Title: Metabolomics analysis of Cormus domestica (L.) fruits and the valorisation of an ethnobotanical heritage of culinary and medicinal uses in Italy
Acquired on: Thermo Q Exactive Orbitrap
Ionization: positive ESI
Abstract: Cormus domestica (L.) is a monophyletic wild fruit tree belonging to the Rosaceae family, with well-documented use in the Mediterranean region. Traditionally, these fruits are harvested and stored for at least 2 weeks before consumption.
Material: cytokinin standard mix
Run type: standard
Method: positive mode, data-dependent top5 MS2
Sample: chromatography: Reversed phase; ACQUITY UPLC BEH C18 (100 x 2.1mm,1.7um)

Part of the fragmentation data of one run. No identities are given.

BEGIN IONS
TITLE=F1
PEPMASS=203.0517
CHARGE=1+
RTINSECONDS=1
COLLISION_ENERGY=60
57.9347 4
58.9426 3
116.9721 11
117.9799 12
133.0737 3
158.9903 12
173.0043 3
174.9851 11
189.0008 12
201.1492 2
203.0528 100
END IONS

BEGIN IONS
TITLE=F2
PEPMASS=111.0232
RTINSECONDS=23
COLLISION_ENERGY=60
60.9866 14
78.9971 35
93.0127 7
97.0078 88
111.0234 100
END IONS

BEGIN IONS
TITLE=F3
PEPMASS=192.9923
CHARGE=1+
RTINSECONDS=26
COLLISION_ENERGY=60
60.9866 8
78.9971 33
93.0129 3
97.0077 100
107.9600 5
111.0234 56
121.0075 5
125.0028 5
139.0183 19
164.9846 2
END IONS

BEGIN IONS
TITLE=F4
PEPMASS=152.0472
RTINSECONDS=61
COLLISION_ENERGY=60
56.9423 10
57.9427 11
58.0653 100
59.0731 55
65.9254 5
72.9371 10
73.9376 8
90.9477 11
91.9482 8
105.9640 6
106.0042 12
107.9600 20
120.0199 7
123.9752 5
124.0146 4
124.0755 5
137.9542 5
152.0474 98
END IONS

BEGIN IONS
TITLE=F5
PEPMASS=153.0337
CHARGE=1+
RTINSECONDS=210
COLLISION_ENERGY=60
56.9650 20
57.9350 3
58.9427 5
60.9866 3
78.9971 11
84.9598 100
88.9527 7
97.0077 31
102.9703 20
104.9483 3
106.9637 6
107.0009 6
111.0234 33
120.9809 5
121.0079 3
121.0167 3
125.0390 9
139.0182 7
END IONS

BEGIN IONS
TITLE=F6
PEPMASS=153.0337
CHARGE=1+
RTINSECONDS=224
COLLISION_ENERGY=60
56.9650 20
58.9428 4
60.9866 2
78.9971 10
84.9598 100
88.9527 7
88.9904 4
93.0127 3
97.0077 29
102.9704 18
106.9638 6
107.0009 6
111.0234 32
120.9810 5
121.0078 3
121.0167 3
125.0392 9
139.0185 7
END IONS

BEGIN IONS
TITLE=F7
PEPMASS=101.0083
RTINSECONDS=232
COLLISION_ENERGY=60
55.0545 100
59.0493 37
83.0493 25
84.8996 6
END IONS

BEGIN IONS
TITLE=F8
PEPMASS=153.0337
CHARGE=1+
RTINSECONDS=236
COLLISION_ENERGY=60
56.9650 20
58.9429 4
60.9578 3
60.9866 3
78.9971 11
84.9598 100
88.9527 8
88.9904 5
93.0128 3
97.0078 29
102.9703 18
106.9636 5
107.0009 6
111.0234 34
120.9808 5
121.0167 3
125.0390 9
139.0182 5
END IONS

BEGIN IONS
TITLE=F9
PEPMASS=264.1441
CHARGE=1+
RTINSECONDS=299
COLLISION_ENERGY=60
55.9346 57
84.9596 100
142.0809 77
191.8229 64
210.0297 86
END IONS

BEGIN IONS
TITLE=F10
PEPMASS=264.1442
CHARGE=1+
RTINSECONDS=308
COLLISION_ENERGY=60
62.9291 61
72.9045 59
84.9596 100
166.9456 71
169.9670 65
END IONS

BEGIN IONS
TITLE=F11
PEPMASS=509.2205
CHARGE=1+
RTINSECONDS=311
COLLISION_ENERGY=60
126.8876 1
160.8541 2
183.9706 1
187.0348 1
290.1197 2
393.2096 6
451.2156 23
509.2212 100
END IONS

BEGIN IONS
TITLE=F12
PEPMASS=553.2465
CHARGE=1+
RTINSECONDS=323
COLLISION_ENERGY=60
53.9912 1
76.0492 1
269.7486 1
285.9540 1
385.7834 2
437.2353 5
495.2411 17
495.2995 2
530.0287 2
553.2477 100
END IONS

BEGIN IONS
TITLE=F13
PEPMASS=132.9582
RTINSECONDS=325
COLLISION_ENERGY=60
55.9344 2
56.9424 16
59.9304 5
68.9822 19
72.9372 12
86.9928 56
90.9478 10
91.0240 5
101.0084 2
104.9635 6
105.0034 100
105.0700 4
109.0346 3
118.9673 4
119.0191 25
122.9742 4
123.0139 23
END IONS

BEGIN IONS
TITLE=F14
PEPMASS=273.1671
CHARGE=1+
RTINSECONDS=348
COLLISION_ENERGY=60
56.9648 1
84.9596 2
158.1897 1
165.1373 1
168.1678 1
273.1676 100
END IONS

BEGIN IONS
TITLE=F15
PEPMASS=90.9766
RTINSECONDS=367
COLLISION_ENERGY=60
59.0491 35
61.0286 40
62.9817 45
65.0386 100
80.0823 34
END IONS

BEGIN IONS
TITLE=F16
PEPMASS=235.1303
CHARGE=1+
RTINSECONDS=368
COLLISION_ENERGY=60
56.9650 11
57.0701 5
58.9606 6
84.9597 10
86.0966 4
91.0545 5
95.0855 4
101.0600 5
105.0702 4
168.0495 5
188.1320 4
203.0530 6
235.1306 100
END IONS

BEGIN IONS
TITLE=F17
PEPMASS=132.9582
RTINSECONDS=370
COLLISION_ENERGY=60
55.9344 2
56.9424 15
59.9304 5
68.9822 18
72.9372 11
77.0084 2
86.9928 56
90.9478 9
91.0241 5
101.0086 3
104.9635 6
105.0034 100
105.0700 4
109.0346 2
118.9676 4
119.0191 27
122.9739 4
123.0139 22
END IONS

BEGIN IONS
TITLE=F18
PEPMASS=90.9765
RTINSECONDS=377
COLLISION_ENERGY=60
59.0493 36
65.0385 100
75.0594 31
78.9218 31
END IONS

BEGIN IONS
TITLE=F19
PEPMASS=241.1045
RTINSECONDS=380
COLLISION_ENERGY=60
55.0545 19
56.9748 11
62.0415 11
67.0542 27
69.0699 21
71.0495 15
81.0703 16
82.9882 14
83.0499 14
91.0547 24
95.0492 15
109.1014 19
115.0220 17
159.0659 19
181.0483 26
197.8994 17
241.1055 100
END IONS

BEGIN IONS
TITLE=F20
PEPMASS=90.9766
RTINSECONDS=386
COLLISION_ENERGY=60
59.0491 51
61.0284 35
65.0387 100
END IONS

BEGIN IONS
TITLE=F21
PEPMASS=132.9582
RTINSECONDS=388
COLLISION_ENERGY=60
56.9424 14
59.9304 5
68.9822 17
72.9372 10
86.9928 54
90.9478 7
91.0242 4
101.0084 2
104.9636 5
105.0034 100
105.0703 2
109.0347 3
118.9674 3
119.0191 26
122.9738 3
123.0139 21
END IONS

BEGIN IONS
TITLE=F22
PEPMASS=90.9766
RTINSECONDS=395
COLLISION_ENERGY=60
59.0492 59
65.0387 100
END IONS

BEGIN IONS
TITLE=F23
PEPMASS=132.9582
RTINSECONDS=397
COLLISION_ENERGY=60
56.9424 13
59.9304 5
68.9822 18
72.9372 9
86.9928 54
90.9478 8
91.0241 5
101.0086 3
104.9635 5
105.0034 100
105.0700 2
109.0342 3
118.9675 4
119.0191 27
122.9739 3
123.0140 21
END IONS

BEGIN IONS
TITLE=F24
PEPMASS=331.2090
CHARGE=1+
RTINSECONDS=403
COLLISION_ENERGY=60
56.9650 1
84.9597 1
95.0855 1
178.8669 1
331.2097 100
END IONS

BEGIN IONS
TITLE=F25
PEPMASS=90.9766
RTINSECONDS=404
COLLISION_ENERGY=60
57.9857 38
59.0493 45
65.0387 100
67.9830 41
END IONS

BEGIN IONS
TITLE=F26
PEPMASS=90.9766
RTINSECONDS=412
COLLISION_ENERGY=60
53.0691 46
55.0234 49
59.0492 76
62.9816 45
65.0387 100
END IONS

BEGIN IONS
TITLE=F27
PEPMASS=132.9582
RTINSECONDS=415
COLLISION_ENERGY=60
55.9346 2
56.9424 13
59.9304 5
68.9822 18
72.9372 9
86.9928 56
90.9477 8
91.0241 5
101.0083 3
104.9634 5
105.0034 100
109.0347 2
118.9674 3
119.0191 27
122.9741 3
123.0140 21
END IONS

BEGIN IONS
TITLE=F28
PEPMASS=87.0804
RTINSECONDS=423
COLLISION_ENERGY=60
69.0699 100
87.0803 34
END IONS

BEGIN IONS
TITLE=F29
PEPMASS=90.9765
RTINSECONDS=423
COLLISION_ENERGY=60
59.0493 100
62.9818 63
65.0385 95
END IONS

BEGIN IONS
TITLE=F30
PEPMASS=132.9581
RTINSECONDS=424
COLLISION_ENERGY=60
56.9424 14
59.9304 6
68.9822 21
72.9372 10
77.0083 2
86.9928 60
90.9478 8
91.0241 5
104.9635 5
105.0034 100
105.0698 2
109.0348 2
118.9678 3
119.0191 27
122.9737 3
123.0140 18
END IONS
